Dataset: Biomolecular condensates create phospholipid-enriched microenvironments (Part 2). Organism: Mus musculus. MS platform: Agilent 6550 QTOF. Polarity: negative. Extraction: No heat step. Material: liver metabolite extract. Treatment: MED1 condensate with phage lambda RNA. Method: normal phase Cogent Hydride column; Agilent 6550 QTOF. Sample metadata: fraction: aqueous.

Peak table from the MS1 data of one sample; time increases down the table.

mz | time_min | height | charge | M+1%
485.008 | 0.80 | 1.9e4 | - | -
469.009 | 0.80 | 1.9e4 | - | -
515.013 | 0.80 | 1.9e4 | - | -
497.014 | 0.80 | 1.9e4 | - | -
547.014 | 0.80 | 1.8e4 | - | -
567.013 | 0.80 | 1.7e4 | - | -
508.812 | 0.80 | 1.7e4 | - | -
402.010 | 0.80 | 1.7e4 | - | -
128.997 | 0.80 | 1.7e4 | - | -
613.021 | 0.80 | 1.7e4 | - | -
575.019 | 0.80 | 1.7e4 | - | -
577.020 | 0.80 | 1.7e4 | - | -
479.012 | 0.80 | 1.6e4 | - | -
589.018 | 0.80 | 1.6e4 | - | -
579.019 | 0.80 | 1.6e4 | - | -
617.019 | 0.80 | 1.5e4 | - | -
521.015 | 0.80 | 1.5e4 | - | -
607.022 | 0.80 | 1.5e4 | - | -
379.006 | 0.81 | 1.9e4 | - | -
466.014 | 0.81 | 1.8e4 | - | -
746.244 | 0.83 | 2.2e4 | - | -
342.944 | 0.84 | 3.6e4 | - | -
363.014 | 0.84 | 3.3e4 | - | -
528.223 | 0.84 | 2.5e4 | - | -
718.213 | 0.84 | 2.1e4 | - | -
377.069 | 0.84 | 2.0e4 | - | -
277.908 | 0.84 | 1.8e4 | - | -
439.273 | 0.86 | 4.3e4 | - | -
431.226 | 0.86 | 3.8e4 | - | -
602.274 | 0.86 | 3.6e4 | - | -
425.257 | 0.86 | 3.5e4 | - | -
281.144 | 0.86 | 3.2e4 | - | -
365.073 | 0.86 | 2.6e4 | - | -
279.128 | 0.86 | 2.5e4 | - | -
471.118 | 0.86 | 2.5e4 | - | -
389.179 | 0.86 | 2.0e4 | - | -
418.979 | 0.88 | 3.7e4 | - | -
283.137 | 0.88 | 3.2e4 | - | -
317.176 | 0.88 | 2.8e4 | - | -
295.137 | 0.88 | 2.8e4 | - | -
512.963 | 0.88 | 2.6e4 | - | -
560.228 | 0.88 | 2.3e4 | - | -
135.895 | 0.88 | 2.0e4 | - | -
82.954 | 0.88 | 1.7e4 | - | -
591.339 | 0.89 | 3.0e4 | - | -
462.967 | 0.89 | 2.7e4 | - | -
605.354 | 0.89 | 2.4e4 | - | -
362.975 | 0.89 | 1.6e4 | - | -
577.323 | 0.91 | 2.9e4 | - | -
679.406 | 0.93 | 3.5e4 | 1 | 43
236.097 | 0.93 | 1.9e4 | - | -
245.987 | 0.94 | 2.3e4 | - | -
729.385 | 0.94 | 2.2e4 | 1 | 49
743.401 | 0.94 | 2.0e4 | - | -
234.994 | 0.94 | 1.9e4 | - | -
645.315 | 0.94 | 1.6e4 | - | -
675.316 | 0.96 | 3.1e4 | 1 | 40
595.313 | 0.96 | 1.6e4 | - | -
673.356 | 0.96 | 1.3e4 | - | -
703.346 | 0.96 | 1.2e4 | - | -
661.300 | 0.98 | 2.5e4 | - | -
689.331 | 0.98 | 2.2e4 | - | -
659.341 | 0.98 | 1.6e4 | - | -
681.401 | 0.98 | 1.2e4 | - | -
647.287 | 0.98 | 1.1e4 | - | -
124.985 | 0.99 | 4.2e4 | - | -
412.116 | 0.99 | 3.6e4 | - | -
427.179 | 0.99 | 2.2e4 | - | -
426.131 | 1.01 | 2.9e4 | - | -
982.999 | 1.01 | 2.4e4 | - | -
199.007 | 1.01 | 1.6e4 | - | -
755.024 | 1.01 | 1.4e4 | - | -
499.011 | 1.03 | 2.5e4 | - | -
485.001 | 1.03 | 2.5e4 | - | -
426.992 | 1.03 | 2.5e4 | - | -
549.011 | 1.03 | 2.5e4 | - | -
180.034 | 1.03 | 2.4e4 | - | -
491.004 | 1.03 | 2.4e4 | - | -
581.015 | 1.03 | 2.4e4 | 1 | 51
481.013 | 1.03 | 2.3e4 | - | -
613.018 | 1.03 | 2.2e4 | - | -
563.015 | 1.03 | 2.2e4 | - | -
567.009 | 1.03 | 2.2e4 | - | -
599.013 | 1.03 | 2.1e4 | 1 | 62
555.013 | 1.03 | 2.1e4 | - | -
280.986 | 1.03 | 2.0e4 | - | -
631.017 | 1.03 | 2.0e4 | 1 | 64
573.011 | 1.03 | 2.0e4 | - | -
537.014 | 1.03 | 2.0e4 | - | -
292.991 | 1.03 | 1.9e4 | - | -
509.006 | 1.03 | 1.9e4 | - | -
511.013 | 1.03 | 1.9e4 | - | -
287.001 | 1.03 | 1.9e4 | - | -
701.021 | 1.03 | 1.8e4 | - | -
617.015 | 1.03 | 1.8e4 | - | -
565.015 | 1.03 | 1.8e4 | - | -
713.022 | 1.03 | 1.8e4 | - | -
649.015 | 1.03 | 1.8e4 | - | -
627.019 | 1.03 | 1.8e4 | - | -
645.020 | 1.03 | 1.8e4 | - | -
553.011 | 1.03 | 1.8e4 | - | -
695.022 | 1.03 | 1.8e4 | - | -
655.017 | 1.03 | 1.7e4 | - | -
611.018 | 1.03 | 1.7e4 | - | -
595.018 | 1.03 | 1.7e4 | - | -
623.015 | 1.03 | 1.7e4 | - | -
529.012 | 1.03 | 1.7e4 | - | -
683.022 | 1.03 | 1.7e4 | - | -
707.024 | 1.03 | 1.7e4 | - | -
677.023 | 1.03 | 1.7e4 | - | -
745.024 | 1.03 | 1.7e4 | 1 | 77
705.021 | 1.03 | 1.7e4 | - | -
585.012 | 1.03 | 1.7e4 | - | -
675.023 | 1.03 | 1.6e4 | - | -
727.023 | 1.03 | 1.6e4 | - | -
477.005 | 1.03 | 1.6e4 | - | -
725.023 | 1.03 | 1.6e4 | - | -
759.026 | 1.03 | 1.6e4 | - | -
493.013 | 1.03 | 1.6e4 | - | -
673.020 | 1.03 | 1.6e4 | - | -
559.011 | 1.03 | 1.6e4 | - | -
545.015 | 1.03 | 1.6e4 | - | -
501.011 | 1.03 | 1.6e4 | - | -
647.019 | 1.03 | 1.6e4 | - | -
763.025 | 1.03 | 1.6e4 | - | -
709.025 | 1.03 | 1.6e4 | - | -
765.026 | 1.03 | 1.6e4 | - | -
679.021 | 1.03 | 1.6e4 | - | -
781.025 | 1.03 | 1.6e4 | - | -
639.021 | 1.03 | 1.5e4 | - | -
323.003 | 1.03 | 1.5e4 | - | -
741.025 | 1.03 | 1.5e4 | - | -
715.025 | 1.03 | 1.5e4 | - | -
711.021 | 1.03 | 1.5e4 | - | -
801.026 | 1.03 | 1.5e4 | 1 | 81
787.027 | 1.03 | 1.5e4 | - | -
739.025 | 1.03 | 1.5e4 | - | -
503.007 | 1.03 | 1.5e4 | - | -
829.031 | 1.03 | 1.5e4 | - | -
706.026 | 1.03 | 1.4e4 | - | -
757.026 | 1.03 | 1.4e4 | - | -
256.986 | 1.03 | 1.4e4 | - | -
196.986 | 1.03 | 1.4e4 | - | -
735.023 | 1.03 | 1.4e4 | - | -
608.025 | 1.03 | 1.4e4 | - | -
749.023 | 1.03 | 1.4e4 | - | -
767.026 | 1.03 | 1.4e4 | - | -
807.029 | 1.03 | 1.4e4 | - | -
620.025 | 1.03 | 1.3e4 | - | -
630.021 | 1.03 | 1.3e4 | - | -
839.031 | 1.03 | 1.3e4 | - | -
638.024 | 1.03 | 1.3e4 | - | -
827.029 | 1.03 | 1.3e4 | - | -
819.027 | 1.03 | 1.3e4 | - | -
728.029 | 1.03 | 1.3e4 | - | -
825.028 | 1.03 | 1.3e4 | - | -
845.029 | 1.03 | 1.3e4 | - | -
821.031 | 1.03 | 1.3e4 | - | -
841.032 | 1.03 | 1.3e4 | - | -
776.031 | 1.03 | 1.2e4 | - | -
200.003 | 1.04 | 4.2e4 | - | -
467.006 | 1.04 | 2.9e4 | - | -
417.008 | 1.04 | 2.9e4 | - | -
517.006 | 1.04 | 2.5e4 | - | -
449.011 | 1.04 | 2.5e4 | - | -
531.013 | 1.04 | 2.5e4 | - | -
523.009 | 1.04 | 2.4e4 | - | -
367.005 | 1.04 | 2.4e4 | - | -
317.009 | 1.04 | 2.4e4 | - | -
335.002 | 1.04 | 2.3e4 | - | -
513.014 | 1.04 | 2.2e4 | - | -
605.014 | 1.04 | 2.1e4 | 1 | 61
663.020 | 1.04 | 2.0e4 | 1 | 64
637.018 | 1.04 | 1.9e4 | - | -
587.015 | 1.04 | 1.9e4 | - | -
561.015 | 1.04 | 1.9e4 | - | -
681.019 | 1.04 | 1.9e4 | - | -
369.000 | 1.04 | 1.9e4 | - | -
619.018 | 1.04 | 1.9e4 | - | -
557.017 | 1.04 | 1.9e4 | - | -
669.021 | 1.04 | 1.9e4 | - | -
591.012 | 1.04 | 1.9e4 | - | -
659.022 | 1.04 | 1.8e4 | - | -
483.152 | 1.04 | 1.8e4 | - | -
543.016 | 1.04 | 1.8e4 | - | -
597.016 | 1.04 | 1.8e4 | - | -
731.021 | 1.04 | 1.8e4 | 1 | 72
451.011 | 1.04 | 1.8e4 | - | -
579.016 | 1.04 | 1.7e4 | - | -
593.017 | 1.04 | 1.7e4 | - | -
515.016 | 1.04 | 1.7e4 | - | -
270.003 | 1.04 | 1.7e4 | - | -
569.015 | 1.04 | 1.7e4 | - | -
339.008 | 1.04 | 1.7e4 | - | -
387.006 | 1.04 | 1.7e4 | - | -
164.002 | 1.04 | 1.7e4 | - | -
497.012 | 1.04 | 1.6e4 | - | -
571.016 | 1.04 | 1.6e4 | - | -
643.019 | 1.04 | 1.6e4 | - | -
609.017 | 1.04 | 1.6e4 | - | -
719.022 | 1.04 | 1.6e4 | - | -
577.016 | 1.04 | 1.6e4 | - | -
575.018 | 1.04 | 1.6e4 | - | -
641.018 | 1.04 | 1.6e4 | - | -
297.003 | 1.04 | 1.6e4 | - | -
421.006 | 1.04 | 1.6e4 | - | -
737.023 | 1.04 | 1.6e4 | - | -
743.024 | 1.04 | 1.6e4 | - | -
589.018 | 1.04 | 1.6e4 | - | -
475.013 | 1.04 | 1.6e4 | - | -
615.018 | 1.04 | 1.6e4 | - | -
539.016 | 1.04 | 1.6e4 | - | -
809.029 | 1.04 | 1.6e4 | - | -
769.025 | 1.04 | 1.6e4 | - | -
693.021 | 1.04 | 1.6e4 | - | -
318.998 | 1.04 | 1.6e4 | - | -
751.024 | 1.04 | 1.6e4 | - | -
603.016 | 1.04 | 1.6e4 | - | -
625.019 | 1.04 | 1.6e4 | - | -
657.023 | 1.04 | 1.6e4 | - | -
621.020 | 1.04 | 1.6e4 | - | -
703.023 | 1.04 | 1.6e4 | - | -
629.018 | 1.04 | 1.6e4 | - | -
471.010 | 1.04 | 1.6e4 | - | -
667.019 | 1.04 | 1.6e4 | - | -
433.011 | 1.04 | 1.6e4 | - | -
717.022 | 1.04 | 1.6e4 | - | -
653.021 | 1.04 | 1.6e4 | - | -
461.012 | 1.04 | 1.5e4 | - | -
671.024 | 1.04 | 1.5e4 | - | -
357.006 | 1.04 | 1.5e4 | - | -
483.013 | 1.04 | 1.5e4 | - | -
495.013 | 1.04 | 1.5e4 | - | -
533.014 | 1.04 | 1.5e4 | - | -
521.013 | 1.04 | 1.5e4 | - | -
411.010 | 1.04 | 1.5e4 | - | -
447.009 | 1.04 | 1.5e4 | - | -
527.011 | 1.04 | 1.5e4 | - | -
771.028 | 1.04 | 1.5e4 | - | -
721.024 | 1.04 | 1.5e4 | - | -
777.028 | 1.04 | 1.5e4 | - | -
465.010 | 1.04 | 1.5e4 | - | -
708.028 | 1.04 | 1.5e4 | - | -
723.022 | 1.04 | 1.5e4 | - | -
783.027 | 1.04 | 1.5e4 | - | -
799.028 | 1.04 | 1.4e4 | - | -
516.017 | 1.04 | 1.4e4 | - | -
761.025 | 1.04 | 1.4e4 | - | -
764.030 | 1.04 | 1.4e4 | - | -
466.015 | 1.04 | 1.4e4 | - | -
413.008 | 1.04 | 1.4e4 | - | -
445.007 | 1.04 | 1.4e4 | - | -
729.024 | 1.04 | 1.4e4 | - | -
753.026 | 1.04 | 1.4e4 | - | -
813.028 | 1.04 | 1.4e4 | - | -
835.033 | 1.04 | 1.4e4 | - | -
791.029 | 1.04 | 1.4e4 | - | -
694.026 | 1.04 | 1.4e4 | - | -
797.029 | 1.04 | 1.4e4 | - | -
710.025 | 1.04 | 1.4e4 | - | -
883.035 | 1.04 | 1.4e4 | - | -
793.027 | 1.04 | 1.4e4 | - | -
712.027 | 1.04 | 1.3e4 | - | -
823.031 | 1.04 | 1.3e4 | - | -
773.027 | 1.04 | 1.3e4 | - | -
817.030 | 1.04 | 1.3e4 | - | -
857.032 | 1.04 | 1.3e4 | - | -
779.027 | 1.04 | 1.3e4 | - | -
666.028 | 1.04 | 1.3e4 | - | -
670.027 | 1.04 | 1.3e4 | - | -
863.032 | 1.04 | 1.3e4 | - | -
851.029 | 1.04 | 1.3e4 | - | -
760.027 | 1.04 | 1.3e4 | - | -
785.029 | 1.04 | 1.3e4 | - | -
750.029 | 1.04 | 1.3e4 | - | -
762.027 | 1.04 | 1.3e4 | - | -
556.019 | 1.04 | 1.3e4 | - | -
788.032 | 1.04 | 1.3e4 | - | -
744.029 | 1.04 | 1.3e4 | - | -
805.027 | 1.04 | 1.3e4 | - | -
873.034 | 1.04 | 1.3e4 | - | -
756.028 | 1.04 | 1.3e4 | - | -
644.026 | 1.04 | 1.3e4 | - | -
849.030 | 1.04 | 1.3e4 | - | -
642.022 | 1.04 | 1.2e4 | - | -
680.026 | 1.04 | 1.2e4 | - | -
843.031 | 1.04 | 1.2e4 | - | -
794.031 | 1.04 | 1.2e4 | - | -
498.019 | 1.04 | 1.2e4 | - | -
865.035 | 1.04 | 1.2e4 | - | -
443.920 | 1.06 | 3.1e4 | - | -
157.956 | 1.06 | 2.7e4 | - | -
687.017 | 1.06 | 2.0e4 | 1 | 69
142.994 | 1.06 | 2.0e4 | - | -
651.021 | 1.06 | 1.7e4 | - | -
403.002 | 1.06 | 1.6e4 | - | -
489.012 | 1.06 | 1.5e4 | - | -
724.027 | 1.06 | 1.3e4 | - | -
770.033 | 1.06 | 1.3e4 | - | -
594.021 | 1.06 | 1.3e4 | - | -
782.032 | 1.06 | 1.3e4 | - | -
847.032 | 1.06 | 1.3e4 | - | -
700.026 | 1.06 | 1.3e4 | - | -
652.025 | 1.06 | 1.3e4 | - | -
853.034 | 1.06 | 1.2e4 | - | -
361.998 | 1.08 | 2.9e4 | - | -
117.929 | 1.08 | 2.6e4 | - | -
241.073 | 1.08 | 2.5e4 | - | -
690.011 | 1.08 | 2.4e4 | 1 | 71
238.980 | 1.08 | 2.0e4 | - | -
159.940 | 1.08 | 1.9e4 | - | -
80.917 | 1.08 | 1.8e4 | - | -
685.018 | 1.08 | 1.8e4 | - | -
662.033 | 1.08 | 1.7e4 | - | -
499.102 | 1.08 | 1.6e4 | - | -
349.096 | 1.08 | 1.4e4 | - | -
682.026 | 1.08 | 1.4e4 | - | -
312.010 | 1.08 | 1.3e4 | - | -
738.028 | 1.08 | 1.3e4 | - | -
646.023 | 1.08 | 1.2e4 | - | -
324.006 | 1.09 | 3.3e4 | - | -
299.152 | 1.09 | 3.2e4 | - | -
155.001 | 1.09 | 2.9e4 | - | -
403.066 | 1.09 | 2.5e4 | - | -
529.211 | 1.09 | 2.5e4 | - | -
487.162 | 1.09 | 2.4e4 | - | -
300.998 | 1.09 | 1.6e4 | - | -
658.037 | 1.09 | 1.5e4 | - | -
656.030 | 1.09 | 1.5e4 | - | -
292.008 | 1.09 | 1.5e4 | - | -
548.019 | 1.09 | 1.4e4 | - | -
361.012 | 1.09 | 1.3e4 | - | -
650.025 | 1.09 | 1.3e4 | - | -
393.192 | 1.11 | 3.6e4 | - | -
189.002 | 1.11 | 3.5e4 | - | -
377.197 | 1.11 | 3.5e4 | - | -
140.986 | 1.11 | 2.8e4 | - | -
405.015 | 1.11 | 2.7e4 | 1 | 44
696.024 | 1.11 | 2.5e4 | 1 | 64
234.997 | 1.11 | 2.1e4 | - | -
857.270 | 1.11 | 2.0e4 | - | -
560.228 | 1.11 | 1.9e4 | - | -
356.172 | 1.11 | 1.5e4 | - | -
389.010 | 1.11 | 1.5e4 | - | -
231.996 | 1.11 | 1.5e4 | - | -
228.017 | 1.11 | 1.5e4 | - | -
674.029 | 1.11 | 1.4e4 | - | -
310.001 | 1.11 | 1.4e4 | - | -
187.005 | 1.11 | 1.4e4 | - | -
726.028 | 1.11 | 1.2e4 | - | -
321.037 | 1.13 | 2.9e4 | - | -
1036.005 | 1.13 | 2.2e4 | - | -
185.014 | 1.13 | 2.0e4 | - | -
433.068 | 1.13 | 1.9e4 | - | -
363.181 | 1.13 | 1.7e4 | - | -
828.316 | 1.13 | 1.7e4 | - | -
575.246 | 1.13 | 1.5e4 | - | -
300.009 | 1.13 | 1.5e4 | - | -
416.008 | 1.13 | 1.5e4 | - | -
634.043 | 1.13 | 1.4e4 | - | -
275.003 | 1.13 | 1.3e4 | - | -
215.023 | 1.14 | 3.9e4 | - | -
865.501 | 1.14 | 3.4e4 | 1 | 57
234.005 | 1.14 | 2.0e4 | - | -
329.030 | 1.14 | 1.9e4 | - | -
360.001 | 1.14 | 1.4e4 | - | -
242.996 | 1.16 | 4.3e4 | - | -
94.995 | 1.16 | 3.1e4 | - | -
200.993 | 1.16 | 2.0e4 | - | -
419.078 | 1.16 | 1.8e4 | - | -
202.998 | 1.16 | 1.8e4 | - | -
649.070 | 1.16 | 1.6e4 | - | -
374.011 | 1.16 | 1.3e4 | - | -
869.030 | 1.16 | 1.3e4 | - | -
286.000 | 1.16 | 1.3e4 | - | -
867.032 | 1.16 | 1.2e4 | - | -
598.021 | 1.16 | 1.1e4 | - | -
508.046 | 1.18 | 2.0e4 | - | -
339.010 | 1.18 | 1.6e4 | - | -
247.997 | 1.18 | 1.3e4 | - | -
327.030 | 1.18 | 1.2e4 | - | -
223.025 | 1.18 | 1.1e4 | - | -
550.018 | 1.18 | 1.1e4 | - | -
246.994 | 1.19 | 3.8e4 | - | -
373.083 | 1.19 | 1.8e4 | - | -
264.998 | 1.19 | 1.5e4 | - | -
391.093 | 1.19 | 1.5e4 | - | -
789.029 | 1.19 | 1.4e4 | - | -
453.011 | 1.19 | 1.3e4 | - | -
811.028 | 1.19 | 1.3e4 | - | -
758.030 | 1.19 | 1.3e4 | - | -
434.014 | 1.19 | 1.3e4 | - | -
875.032 | 1.19 | 1.3e4 | - | -
831.028 | 1.19 | 1.2e4 | - | -
730.029 | 1.19 | 1.2e4 | - | -
340.043 | 1.19 | 1.2e4 | - | -
668.027 | 1.19 | 1.2e4 | - | -
861.033 | 1.19 | 1.2e4 | - | -
865.031 | 1.19 | 1.2e4 | - | -
449.099 | 1.21 | 4.3e4 | - | -
